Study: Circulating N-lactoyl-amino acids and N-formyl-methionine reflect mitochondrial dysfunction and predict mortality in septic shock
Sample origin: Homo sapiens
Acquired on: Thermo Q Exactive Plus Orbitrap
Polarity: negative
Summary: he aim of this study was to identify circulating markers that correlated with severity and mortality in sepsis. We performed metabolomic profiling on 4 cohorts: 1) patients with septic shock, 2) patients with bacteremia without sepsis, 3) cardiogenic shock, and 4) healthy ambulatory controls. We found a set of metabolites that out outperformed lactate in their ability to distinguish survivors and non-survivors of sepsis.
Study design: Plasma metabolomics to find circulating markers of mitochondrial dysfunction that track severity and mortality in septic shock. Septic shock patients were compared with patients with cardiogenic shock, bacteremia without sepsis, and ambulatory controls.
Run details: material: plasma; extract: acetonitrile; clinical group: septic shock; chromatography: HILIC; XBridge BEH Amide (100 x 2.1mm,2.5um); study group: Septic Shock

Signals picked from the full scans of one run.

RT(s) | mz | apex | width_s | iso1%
269 | 88.997 | 7.2e4 | 8 | -
269 | 156.965 | 5.2e4 | 12 | -
269 | 272.883 | 4.4e4 | 11 | -
269 | 297.062 | 4.1e4 | 6 | -
270 | 116.929 | 7.5e5 | 25 | -
270 | 116.973 | 3.4e5 | 24 | -
270 | 218.020 | 1.8e5 | 5 | -
270 | 74.962 | 1.1e5 | 32 | -
270 | 117.929 | 9.1e4 | 22 | -
270 | 250.987 | 7.7e4 | 7 | -
270 | 260.078 | 7.6e4 | 7 | -
270 | 246.982 | 5.4e4 | 18 | -
271 | 260.024 | 4.6e5 | 8 | -
271 | 133.051 | 2.3e5 | 6 | -
271 | 282.006 | 2.1e5 | 7 | -
271 | 249.079 | 1.7e5 | 8 | -
271 | 211.083 | 1.2e5 | 7 | -
271 | 381.152 | 8.9e4 | 5 | -
271 | 304.044 | 8.1e4 | 10 | -
271 | 252.089 | 7.6e4 | 5 | -
271 | 255.035 | 7.2e4 | 7 | -
271 | 100.077 | 5.2e4 | 7 | -
271 | 126.056 | 4.6e4 | 19 | -
271 | 339.964 | 4.3e4 | 5 | -
271 | 264.086 | 4.2e4 | 5 | -
271 | 285.135 | 4.1e4 | 6 | -
272 | 130.051 | 7.8e5 | 6 | -
272 | 74.025 | 6.8e5 | 7 | -
272 | 283.079 | 4.8e5 | 7 | 8
272 | 93.046 | 3.7e5 | 6 | -
272 | 163.061 | 1.8e5 | 13 | -
272 | 311.116 | 1.7e5 | 5 | -
272 | 300.113 | 1.6e5 | 5 | -
272 | 173.994 | 1.4e5 | 5 | -
272 | 146.966 | 1.2e5 | 13 | -
272 | 199.059 | 9.4e4 | 7 | -
272 | 233.057 | 8.3e4 | 7 | -
272 | 220.083 | 8.1e4 | 8 | -
272 | 176.057 | 8.0e4 | 5 | -
272 | 206.058 | 6.8e4 | 7 | -
272 | 231.992 | 6.6e4 | 6 | -
272 | 215.129 | 5.7e4 | 8 | -
272 | 549.198 | 4.6e4 | 6 | -
272 | 412.110 | 4.4e4 | 8 | -
274 | 133.014 | 7.7e5 | 40 | -
274 | 77.022 | 6.4e5 | 6 | -
274 | 279.090 | 4.7e5 | 6 | -
274 | 206.003 | 4.5e5 | 7 | -
274 | 142.051 | 4.3e5 | 7 | 17
274 | 230.047 | 3.1e5 | 6 | -
274 | 193.036 | 2.7e5 | 8 | -
274 | 369.134 | 2.4e5 | 7 | 18
274 | 179.021 | 2.2e5 | 5 | -
274 | 188.036 | 2.1e5 | 7 | -
274 | 100.041 | 2.0e5 | 10 | -
274 | 213.114 | 1.9e5 | 6 | -
274 | 208.000 | 1.6e5 | 7 | -
274 | 203.037 | 1.4e5 | 5 | -
274 | 118.970 | 1.1e5 | 22 | -
274 | 173.026 | 1.1e5 | 6 | -
274 | 278.093 | 1.1e5 | 6 | -
274 | 239.093 | 9.5e4 | 7 | -
274 | 233.021 | 8.5e4 | 6 | -
274 | 120.997 | 8.0e4 | 5 | -
274 | 192.034 | 7.8e4 | 7 | -
274 | 223.009 | 6.6e4 | 5 | -
274 | 270.040 | 6.4e4 | 6 | -
274 | 362.085 | 5.5e4 | 6 | -
274 | 149.041 | 5.4e4 | 6 | -
274 | 176.039 | 4.4e4 | 6 | -
274 | 231.028 | 4.3e4 | 10 | -
274 | 339.111 | 4.2e4 | 8 | -
274 | 180.991 | 4.0e4 | 13 | -
274 | 155.046 | 4.0e4 | 31 | -
275 | 222.099 | 4.5e5 | 6 | -
275 | 104.027 | 3.8e5 | 6 | -
275 | 82.030 | 2.8e5 | 6 | -
275 | 173.057 | 2.0e5 | 7 | -
275 | 285.094 | 1.6e5 | 5 | -
275 | 218.067 | 1.5e5 | 6 | -
275 | 365.120 | 1.5e5 | 5 | -
275 | 142.999 | 1.4e5 | 8 | -
275 | 367.136 | 1.4e5 | 5 | -
275 | 319.077 | 1.3e5 | 6 | -
275 | 201.989 | 1.0e5 | 5 | -
275 | 132.030 | 1.0e5 | 14 | -
275 | 311.062 | 9.3e4 | 4 | -
275 | 340.125 | 7.4e4 | 8 | -
275 | 208.966 | 6.3e4 | 5 | -
275 | 113.061 | 5.4e4 | 18 | -
275 | 198.090 | 4.7e4 | 14 | -
276 | 269.067 | 3.6e5 | 6 | -
276 | 371.150 | 1.3e5 | 6 | -
276 | 132.997 | 1.0e5 | 7 | -
276 | 148.038 | 9.8e4 | 6 | -
276 | 302.661 | 7.1e4 | 5 | -
276 | 341.099 | 6.9e4 | 7 | -
276 | 372.097 | 5.9e4 | 7 | -
276 | 259.013 | 5.6e4 | 5 | -
277 | 253.072 | 3.3e5 | 6 | -
277 | 223.098 | 1.7e5 | 7 | -
277 | 255.088 | 1.0e5 | 6 | -
277 | 354.084 | 1.0e5 | 7 | -
277 | 179.108 | 1.0e5 | 6 | -
277 | 122.025 | 8.5e4 | 7 | -
277 | 434.021 | 7.7e4 | 6 | -
277 | 147.066 | 7.7e4 | 6 | -
277 | 211.002 | 6.7e4 | 5 | -
277 | 324.094 | 6.2e4 | 7 | -
277 | 683.206 | 5.4e4 | 6 | -
277 | 432.002 | 4.9e4 | 5 | -
278 | 394.029 | 6.5e5 | 7 | 15
278 | 157.026 | 4.6e5 | 6 | -
278 | 350.039 | 4.0e5 | 7 | 14
278 | 326.125 | 3.7e5 | 11 | 18
278 | 113.036 | 2.9e5 | 7 | -
278 | 328.108 | 2.9e5 | 7 | 15
278 | 239.025 | 2.7e5 | 7 | -
278 | 454.050 | 2.6e5 | 7 | 15
278 | 416.011 | 1.5e5 | 7 | -
278 | 332.145 | 1.4e5 | 10 | -
278 | 430.005 | 1.2e5 | 7 | -
278 | 412.040 | 8.7e4 | 7 | -
278 | 220.984 | 8.2e4 | 8 | -
278 | 543.282 | 7.0e4 | 5 | -
278 | 451.988 | 6.0e4 | 5 | -
278 | 539.139 | 5.8e4 | 6 | -
278 | 331.071 | 5.6e4 | 7 | -
278 | 103.007 | 4.3e4 | 12 | -
280 | 210.077 | 4.0e5 | 6 | -
280 | 99.007 | 3.0e5 | 23 | -
280 | 181.010 | 1.3e5 | 22 | -
280 | 399.130 | 1.1e5 | 7 | -
280 | 152.049 | 7.6e4 | 5 | -
280 | 198.114 | 7.4e4 | 6 | -
280 | 100.986 | 6.6e4 | 19 | -
280 | 159.030 | 4.5e4 | 17 | -
280 | 245.028 | 4.3e4 | 7 | -
280 | 163.016 | 4.1e4 | 12 | -
280 | 185.007 | 4.0e4 | 5 | -
281 | 173.082 | 6.9e4 | 11 | -
282 | 101.061 | 8.6e5 | 6 | -
282 | 221.952 | 7.5e4 | 13 | -
282 | 286.017 | 5.8e4 | 11 | -
283 | 204.014 | 2.8e5 | 7 | -
283 | 124.002 | 1.9e5 | 42 | -
283 | 266.015 | 5.9e4 | 7 | -
283 | 243.124 | 5.4e4 | 5 | -
283 | 205.119 | 4.1e4 | 12 | -
284 | 199.098 | 3.2e5 | 6 | -
284 | 384.115 | 2.8e5 | 8 | -
284 | 142.087 | 2.5e5 | 7 | -
284 | 368.046 | 1.6e5 | 9 | -
284 | 226.058 | 1.3e5 | 8 | -
284 | 201.113 | 1.2e5 | 8 | -
284 | 283.079 | 1.1e5 | 7 | -
284 | 248.003 | 8.5e4 | 12 | -
284 | 403.122 | 7.5e4 | 6 | -
284 | 266.999 | 6.0e4 | 6 | -
284 | 309.046 | 5.8e4 | 15 | -
284 | 349.039 | 5.5e4 | 14 | -
284 | 335.043 | 5.4e4 | 9 | -
284 | 199.072 | 4.9e4 | 6 | -
284 | 526.130 | 4.4e4 | 5 | -
284 | 127.051 | 4.4e4 | 11 | -
284 | 608.048 | 4.1e4 | 6 | -
286 | 468.171 | 8.0e5 | 6 | 18
286 | 171.041 | 4.1e5 | 7 | -
286 | 214.102 | 2.3e5 | 7 | -
286 | 592.075 | 2.0e5 | 7 | 20
286 | 111.031 | 1.9e5 | 9 | -
286 | 449.164 | 1.5e5 | 7 | -
286 | 590.110 | 1.3e5 | 6 | -
286 | 294.994 | 1.2e5 | 7 | -
286 | 267.010 | 1.1e5 | 8 | -
286 | 122.000 | 1.1e5 | 8 | -
286 | 445.012 | 1.1e5 | 8 | -
286 | 140.023 | 1.0e5 | 8 | -
286 | 673.193 | 1.0e5 | 6 | -
286 | 208.062 | 9.6e4 | 7 | -
286 | 403.027 | 9.5e4 | 8 | -
286 | 365.071 | 9.2e4 | 6 | -
286 | 269.060 | 8.7e4 | 7 | -
286 | 309.110 | 7.4e4 | 5 | -
286 | 107.051 | 5.7e4 | 6 | -
286 | 237.041 | 4.3e4 | 8 | -
286 | 322.066 | 4.0e4 | 5 | -
287 | 385.088 | 7.0e5 | 7 | 14
287 | 383.123 | 5.1e5 | 5 | 18
287 | 238.026 | 3.9e5 | 8 | -
287 | 319.143 | 3.1e5 | 6 | -
287 | 343.188 | 3.1e5 | 6 | -
287 | 464.240 | 2.7e5 | 5 | 25
287 | 466.206 | 2.7e5 | 6 | -
287 | 163.040 | 2.4e5 | 7 | -
287 | 112.015 | 1.7e5 | 9 | -
287 | 202.049 | 1.3e5 | 8 | -
287 | 181.064 | 1.3e5 | 7 | -
287 | 339.056 | 1.3e5 | 8 | -
287 | 541.266 | 1.3e5 | 6 | -
287 | 356.099 | 1.0e5 | 7 | -
287 | 119.050 | 1.0e5 | 6 | -
287 | 321.140 | 9.4e4 | 5 | -
287 | 588.144 | 9.4e4 | 5 | -
287 | 405.105 | 8.7e4 | 6 | -
287 | 399.096 | 8.1e4 | 5 | -
287 | 401.062 | 8.0e4 | 6 | -
287 | 443.047 | 7.8e4 | 6 | -
287 | 93.035 | 7.8e4 | 6 | -
287 | 324.073 | 7.7e4 | 9 | -
287 | 283.030 | 6.7e4 | 24 | -
287 | 524.164 | 4.8e4 | 5 | -
287 | 398.120 | 4.7e4 | 13 | -
287 | 441.081 | 4.5e4 | 5 | -
287 | 166.003 | 4.5e4 | 6 | -
288 | 360.131 | 8.7e5 | 6 | 17
288 | 262.070 | 7.3e5 | 7 | 12
288 | 239.991 | 5.2e5 | 11 | -
288 | 368.109 | 4.1e5 | 9 | 29
288 | 379.069 | 3.6e5 | 12 | -
288 | 350.078 | 2.7e5 | 12 | -
288 | 488.160 | 2.4e5 | 7 | 29
288 | 165.023 | 2.3e5 | 8 | -
288 | 250.057 | 2.1e5 | 13 | -
288 | 217.083 | 2.0e5 | 7 | -
288 | 241.988 | 1.6e5 | 11 | -
288 | 258.075 | 1.5e5 | 7 | -
288 | 240.023 | 1.5e5 | 7 | -
288 | 166.029 | 9.9e4 | 5 | -
288 | 204.052 | 8.1e4 | 8 | -
288 | 344.073 | 7.9e4 | 7 | -
288 | 284.052 | 7.2e4 | 7 | -
288 | 410.148 | 6.6e4 | 6 | -
288 | 467.091 | 6.1e4 | 6 | -
288 | 338.089 | 5.0e4 | 6 | -
288 | 278.044 | 4.6e4 | 6 | -
288 | 136.040 | 4.3e4 | 44 | -
289 | 185.022 | 2.4e5 | 6 | -
289 | 264.035 | 2.1e5 | 12 | -
289 | 531.110 | 1.5e5 | 5 | -
289 | 189.088 | 1.1e5 | 7 | -
289 | 122.025 | 1.0e5 | 17 | -
289 | 163.034 | 1.0e5 | 7 | -
289 | 339.092 | 8.8e4 | 8 | -
289 | 612.227 | 8.3e4 | 5 | -
289 | 171.066 | 7.7e4 | 8 | -
289 | 206.058 | 6.5e4 | 7 | -
289 | 122.033 | 5.1e4 | 47 | -
289 | 320.028 | 4.1e4 | 6 | -
290 | 218.034 | 2.0e5 | 6 | -
290 | 185.994 | 1.9e5 | 7 | -
290 | 188.093 | 1.8e5 | 6 | -
290 | 236.056 | 1.7e5 | 6 | -
290 | 150.056 | 1.6e5 | 7 | -
290 | 192.030 | 1.6e5 | 8 | -
290 | 333.057 | 1.4e5 | 6 | -
290 | 348.070 | 1.2e5 | 6 | -
290 | 208.935 | 9.4e4 | 4 | -
290 | 135.045 | 9.2e4 | 17 | -
290 | 217.037 | 9.0e4 | 6 | -
290 | 378.073 | 7.8e4 | 12 | -
290 | 514.138 | 7.3e4 | 5 | -
290 | 331.091 | 6.5e4 | 5 | -
290 | 506.152 | 6.2e4 | 5 | -
290 | 136.007 | 5.6e4 | 7 | -
290 | 220.971 | 5.2e4 | 8 | -
290 | 218.067 | 4.3e4 | 7 | -
292 | 197.082 | 4.9e5 | 6 | -
292 | 329.029 | 4.6e5 | 5 | -
292 | 473.085 | 2.8e5 | 4 | -
292 | 237.072 | 2.6e5 | 6 | -
292 | 210.039 | 2.3e5 | 11 | -
292 | 296.135 | 2.3e5 | 6 | -
292 | 234.062 | 1.9e5 | 8 | -
292 | 163.018 | 1.2e5 | 18 | -
292 | 134.028 | 1.1e5 | 6 | -
292 | 156.065 | 9.1e4 | 6 | -
292 | 178.037 | 9.1e4 | 5 | -
292 | 200.969 | 8.9e4 | 5 | -
292 | 255.088 | 8.5e4 | 12 | -
292 | 278.982 | 7.7e4 | 9 | -
292 | 327.065 | 7.3e4 | 13 | -
292 | 365.090 | 7.3e4 | 12 | -
292 | 194.906 | 6.2e4 | 14 | -
292 | 380.073 | 6.1e4 | 9 | -
292 | 316.045 | 5.0e4 | 15 | -
292 | 112.937 | 4.6e4 | 5 | -
292 | 314.050 | 4.3e4 | 8 | -
293 | 358.042 | 5.9e5 | 6 | 14
293 | 451.103 | 4.5e5 | 5 | -
293 | 198.075 | 3.8e5 | 7 | -
293 | 193.018 | 3.5e5 | 16 | -
293 | 291.109 | 3.4e5 | 6 | -
293 | 257.078 | 2.6e5 | 6 | -
293 | 117.069 | 2.2e5 | 7 | -
293 | 326.109 | 1.7e5 | 8 | -
293 | 104.036 | 1.2e5 | 7 | -
293 | 396.120 | 9.4e4 | 14 | -
293 | 307.047 | 9.4e4 | 6 | -
293 | 279.060 | 9.1e4 | 5 | -
293 | 194.057 | 8.4e4 | 5 | -
293 | 349.125 | 8.2e4 | 11 | -
293 | 345.097 | 7.5e4 | 5 | -
293 | 285.095 | 6.3e4 | 7 | -
293 | 84.046 | 6.3e4 | 9 | -
293 | 352.122 | 5.8e4 | 6 | -
293 | 270.029 | 4.8e4 | 8 | -
293 | 334.095 | 4.4e4 | 8 | -
294 | 79.957 | 7.3e5 | 8 | -
294 | 275.032 | 5.3e5 | 7 | -
294 | 227.961 | 4.4e5 | 6 | -
294 | 397.116 | 3.8e5 | 15 | -
294 | 418.001 | 3.6e5 | 6 | -
294 | 281.068 | 3.5e5 | 7 | -
294 | 543.016 | 2.5e5 | 5 | -
294 | 125.007 | 2.5e5 | 7 | -
294 | 521.034 | 2.3e5 | 6 | -
294 | 223.098 | 1.9e5 | 7 | -
294 | 564.998 | 1.7e5 | 6 | -
294 | 150.017 | 1.7e5 | 9 | -
294 | 319.072 | 1.6e5 | 5 | -
294 | 179.108 | 1.4e5 | 8 | -
294 | 125.004 | 1.3e5 | 7 | -
294 | 422.029 | 1.1e5 | 5 | -
294 | 142.999 | 1.0e5 | 19 | -
294 | 381.085 | 9.2e4 | 13 | -
294 | 119.976 | 9.0e4 | 5 | -
294 | 223.046 | 8.6e4 | 8 | -
294 | 174.077 | 8.4e4 | 11 | -
294 | 328.963 | 7.9e4 | 6 | -
294 | 356.120 | 6.3e4 | 7 | -
294 | 272.042 | 5.6e4 | 6 | -
294 | 80.965 | 5.3e4 | 8 | -
295 | 338.110 | 5.2e5 | 9 | 14
295 | 504.188 | 4.9e5 | 6 | 25
295 | 292.141 | 4.8e5 | 11 | 14
295 | 286.978 | 2.0e5 | 6 | -
295 | 298.161 | 2.0e5 | 7 | -
295 | 417.155 | 1.8e5 | 5 | -
295 | 164.000 | 1.6e5 | 7 | -
295 | 185.057 | 1.2e5 | 7 | -
295 | 277.038 | 9.4e4 | 8 | -
295 | 357.110 | 8.2e4 | 5 | -
295 | 482.124 | 7.8e4 | 5 | -
295 | 364.093 | 6.9e4 | 7 | -
295 | 457.134 | 4.0e4 | 5 | -
296 | 399.130 | 5.5e5 | 6 | 19
296 | 334.082 | 4.8e5 | 8 | 11
296 | 206.011 | 4.2e5 | 12 | -
296 | 529.193 | 3.9e5 | 6 | -
296 | 181.966 | 3.6e5 | 12 | -
296 | 310.022 | 2.0e5 | 9 | -
296 | 264.093 | 1.8e5 | 6 | -
296 | 208.985 | 1.7e5 | 9 | -
296 | 172.098 | 1.1e5 | 12 | -
296 | 272.063 | 1.0e5 | 15 | -
296 | 199.061 | 8.3e4 | 7 | -
296 | 105.038 | 8.0e4 | 32 | -
296 | 353.007 | 6.5e4 | 6 | -
296 | 427.126 | 4.0e4 | 5 | -
296 | 145.051 | 3.9e4 | 6 | -
297 | 292.073 | 5.7e5 | 7 | -
297 | 323.079 | 2.0e5 | 6 | -
297 | 252.016 | 1.8e5 | 5 | -
297 | 373.099 | 1.7e5 | 17 | -
297 | 183.963 | 1.3e5 | 13 | -
297 | 288.014 | 7.8e4 | 9 | -
299 | 102.056 | 4.8e5 | 7 | -
299 | 315.094 | 4.5e5 | 6 | -
299 | 299.089 | 4.3e5 | 5 | -
299 | 105.055 | 1.5e5 | 7 | -
299 | 213.114 | 7.8e4 | 6 | -
299 | 105.025 | 7.4e4 | 6 | -
300 | 142.051 | 7.5e5 | 5 | -
300 | 116.973 | 4.3e5 | 7 | -
300 | 187.022 | 1.8e5 | 5 | -
300 | 163.093 | 7.6e4 | 21 | -
300 | 225.077 | 5.9e4 | 5 | -
301 | 180.034 | 7.6e5 | 8 | -
301 | 128.072 | 5.2e5 | 7 | -
301 | 98.025 | 5.1e5 | 20 | -
301 | 261.029 | 4.8e5 | 9 | -
301 | 209.067 | 3.9e5 | 9 | -
301 | 360.097 | 3.3e5 | 7 | -
301 | 340.125 | 2.7e5 | 6 | -
301 | 169.062 | 2.2e5 | 11 | -
301 | 210.061 | 9.3e4 | 8 | -
302 | 82.954 | 8.7e5 | 12 | -
302 | 132.067 | 7.7e5 | 7 | -
302 | 304.071 | 7.4e5 | 9 | -
302 | 314.119 | 7.2e5 | 9 | -
302 | 518.203 | 7.1e5 | 8 | 27
302 | 275.089 | 5.1e5 | 8 | -
302 | 343.088 | 4.5e5 | 10 | -
302 | 223.020 | 4.4e5 | 19 | -
302 | 187.073 | 4.3e5 | 6 | -
302 | 139.007 | 3.2e5 | 5 | -
302 | 310.091 | 3.0e5 | 6 | -
302 | 241.108 | 2.5e5 | 9 | -
302 | 114.052 | 2.3e5 | 10 | -
